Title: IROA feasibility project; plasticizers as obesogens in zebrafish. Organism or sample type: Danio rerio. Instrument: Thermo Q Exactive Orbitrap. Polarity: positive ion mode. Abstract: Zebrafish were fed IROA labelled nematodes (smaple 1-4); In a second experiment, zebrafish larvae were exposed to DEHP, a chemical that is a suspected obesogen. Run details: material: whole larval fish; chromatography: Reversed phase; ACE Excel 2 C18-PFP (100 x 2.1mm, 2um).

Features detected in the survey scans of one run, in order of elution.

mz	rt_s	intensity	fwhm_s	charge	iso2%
100.510	433	1.7e5	200	-	-
97.029	433	4.5e4	3	-	-
79.520	433	7.0e4	14	-	-
90.549	433	9.2e4	21	-	-
83.037	433	7.4e4	19	-	-
138.091	433	6.5e4	2	-	-
203.091	434	4.6e4	2	-	-
181.084	435	1.3e5	2	1	-
141.091	435	1.1e5	2	-	-
201.620	435	9.0e4	2	-	-
197.612	435	3.9e4	2	2	-
70.514	435	4.7e4	3	-	-
138.128	436	1.2e5	4	1	-
83.536	436	9.2e4	7	-	-
102.091	437	1.0e5	3	-	-
353.218	437	5.2e4	5	-	-
177.113	438	9.4e4	5	2	-
89.507	438	1.9e5	22	-	-
178.123	438	7.0e4	4	1	-
90.505	438	6.8e4	3	-	-
338.145	439	8.1e4	2	2	-
83.517	439	5.4e4	32	-	-
70.514	439	4.9e4	3	-	-
189.076	439	4.7e4	2	-	-
206.102	439	4.3e4	2	-	-
155.041	439	4.2e4	2	-	-
102.060	439	4.2e4	5	-	-
171.065	439	4.2e4	4	-	-
73.532	439	5.8e4	42	-	-
229.154	440	1.2e5	3	1	-
305.156	440	2.1e5	2	1	-
283.174	440	2.1e5	2	1	-
161.064	440	8.8e4	2	-	-
239.211	440	4.0e4	2	-	-
223.093	441	2.5e5	2	1	-
183.101	441	7.7e4	2	1	-
77.999	441	6.6e4	12	-	-
209.078	441	5.1e4	3	-	-
246.169	441	4.7e4	2	-	-
168.065	441	4.6e4	2	-	-
239.068	441	4.3e4	2	-	-
250.144	441	4.1e4	2	-	-
90.503	441	8.8e4	4	-	-
111.522	441	5.2e4	25	-	-
102.006	441	3.9e4	6	-	-
83.536	442	9.3e4	9	-	-
90.548	442	9.6e4	6	-	-
121.966	442	3.8e4	13	-	-
253.118	442	4.4e4	2	-	-
146.980	442	2.1e5	20	-	-
225.109	442	8.5e4	19	-	-
199.128	443	5.8e4	4	-	-
139.123	443	7.7e4	3	-	-
137.516	443	4.1e4	2	-	-
380.051	443	2.8e5	2	1	-
167.526	443	2.3e5	2	2	-
196.026	443	1.7e5	2	2	-
334.054	443	1.0e5	1	-	-
190.036	443	8.7e4	2	-	-
201.620	443	7.0e4	2	-	-
108.536	443	5.9e4	2	-	-
591.191	443	5.6e4	1	-	-
219.075	443	5.5e4	2	-	-
613.171	443	5.3e4	1	1	-
341.155	443	5.3e4	1	-	-
218.066	443	4.2e4	2	-	-
180.050	444	1.2e5	2	2	-
111.541	444	1.1e5	2	-	-
167.034	444	4.7e4	2	-	-
194.067	444	4.3e4	2	-	-
340.062	444	3.8e4	2	-	-
108.518	444	4.9e4	3	-	-
216.515	444	4.0e4	2	-	-
302.195	444	1.0e5	2	1	-
198.120	444	6.0e4	10	-	-
222.148	445	1.1e5	2	-	-
70.514	445	4.6e4	5	-	-
77.999	446	6.1e4	2	-	-
90.549	446	9.6e4	6	-	-
102.061	446	4.5e4	4	-	-
82.022	446	1.5e5	17	-	-
83.536	446	1.0e5	4	-	-
314.179	447	4.7e4	2	-	-
319.136	447	4.0e4	2	-	-
113.096	447	4.6e4	3	-	-
90.504	448	9.6e4	7	-	-
102.062	448	3.9e4	2	-	-
77.999	448	7.4e4	7	-	-
223.108	449	1.7e5	2	1	-
244.129	449	4.9e4	2	-	-
228.095	449	4.2e4	2	-	-
154.990	449	8.7e4	224	-	-
103.032	449	6.0e4	40	-	-
186.019	450	5.9e4	15	-	-
299.146	450	4.1e4	2	-	-
82.022	450	1.4e5	4	-	-
94.546	450	5.6e4	46	-	-
102.006	450	4.4e4	2	-	-
109.022	451	8.4e4	24	-	-
170.081	451	6.6e4	2	-	-
130.509	451	4.0e4	50	-	-
90.548	451	9.8e4	8	-	-
197.078	451	8.9e4	2	-	-
136.112	451	4.7e4	3	-	-
152.947	451	5.2e4	137	-	-
99.044	451	4.6e4	2	-	-
157.086	452	4.7e4	3	-	-
82.022	452	1.4e5	2	-	-
83.037	452	6.7e4	4	-	-
83.517	452	6.5e4	13	-	-
349.183	452	1.3e5	2	1	-
327.200	452	1.2e5	2	1	-
172.102	452	1.1e5	10	1	-
361.232	452	7.2e4	2	2	-
239.125	452	5.8e4	2	-	-
125.059	452	5.8e4	3	-	-
109.022	452	8.1e4	9	-	-
159.065	452	7.3e4	2	-	-
194.175	453	1.3e5	9	-	-
171.065	453	9.0e4	2	-	-
150.120	453	8.0e4	8	-	-
244.128	453	1.5e5	3	-	-
90.504	453	8.4e4	3	-	-
302.176	453	4.9e4	2	2	-
132.102	453	4.3e4	2	-	-
220.116	453	1.0e5	2	1	-
138.122	453	9.8e4	2	-	-
90.550	453	8.5e4	2	-	-
236.110	453	8.0e4	3	-	-
228.133	453	2.1e5	2	-	-
259.170	453	4.8e4	2	2	-
313.162	453	4.6e4	2	-	-
98.014	454	9.6e4	81	-	-
83.536	454	9.0e4	4	-	-
116.107	454	5.1e4	3	-	-
151.086	454	5.1e4	2	-	-
117.091	454	1.1e5	9	-	-
196.037	454	9.7e4	2	-	-
187.031	454	6.5e4	2	-	-
207.545	454	5.3e4	2	-	-
218.984	454	4.8e4	88	-	-
316.065	454	4.6e4	2	-	-
97.534	454	4.4e4	15	-	-
215.124	455	9.1e4	4	-	-
73.532	455	6.6e4	11	-	-
90.502	455	8.6e4	3	-	-
166.144	455	8.3e4	9	1	-
187.126	455	6.9e4	70	-	-
243.182	455	5.8e4	3	2	-
102.006	455	4.5e4	5	-	-
131.106	456	1.3e5	9	-	-
230.150	456	5.3e4	2	-	-
73.065	456	1.3e5	9	-	-
123.554	456	7.1e4	9	-	-
204.122	456	8.4e4	2	-	-
187.097	456	4.2e4	2	-	-
209.078	457	1.6e5	2	1	-
102.061	457	4.6e4	3	-	-
154.052	457	4.3e4	2	-	-
109.065	457	4.2e4	2	-	-
264.141	457	8.3e4	2	1	-
171.065	457	5.5e4	2	-	-
195.099	457	4.6e4	3	-	-
155.106	457	3.9e4	2	-	-
257.147	458	4.4e4	1	-	-
313.162	458	1.4e5	2	1	-
133.084	458	6.2e4	2	-	-
193.143	458	4.2e4	5	-	-
99.504	458	4.2e4	1	-	-
90.507	459	8.4e4	3	-	-
292.067	459	1.6e5	2	-	-
229.091	459	1.2e5	1	-	-
119.089	459	1.2e5	3	-	-
164.561	459	9.8e4	1	-	-
117.066	459	6.2e4	1	-	-
76.030	459	3.1e5	1	-	-
89.507	459	2.0e5	17	-	-
416.228	459	1.6e5	1	-	-
445.222	459	1.2e5	2	-	-
173.079	459	7.8e4	1	-	-
119.071	459	2.9e5	2	-	-
153.105	459	2.5e5	2	-	-
147.099	459	2.3e5	2	-	-
148.057	459	2.1e5	2	-	-
117.056	459	2.0e5	2	-	-
75.030	459	1.7e5	2	-	-
453.242	459	1.3e5	2	-	-
224.111	459	1.1e5	2	-	-
461.188	459	4.1e4	2	-	-
84.057	459	4.1e4	3	-	-
232.129	459	2.7e5	2	-	-
153.054	459	2.4e5	2	2	-
197.101	459	2.3e5	2	-	-
168.571	459	2.3e5	2	-	-
430.259	459	2.1e5	2	-	-
181.097	459	2.0e5	2	-	-
124.084	459	1.8e5	2	-	-
227.079	459	1.7e5	2	-	-
260.098	459	1.6e5	2	-	-
146.091	459	1.6e5	2	-	-
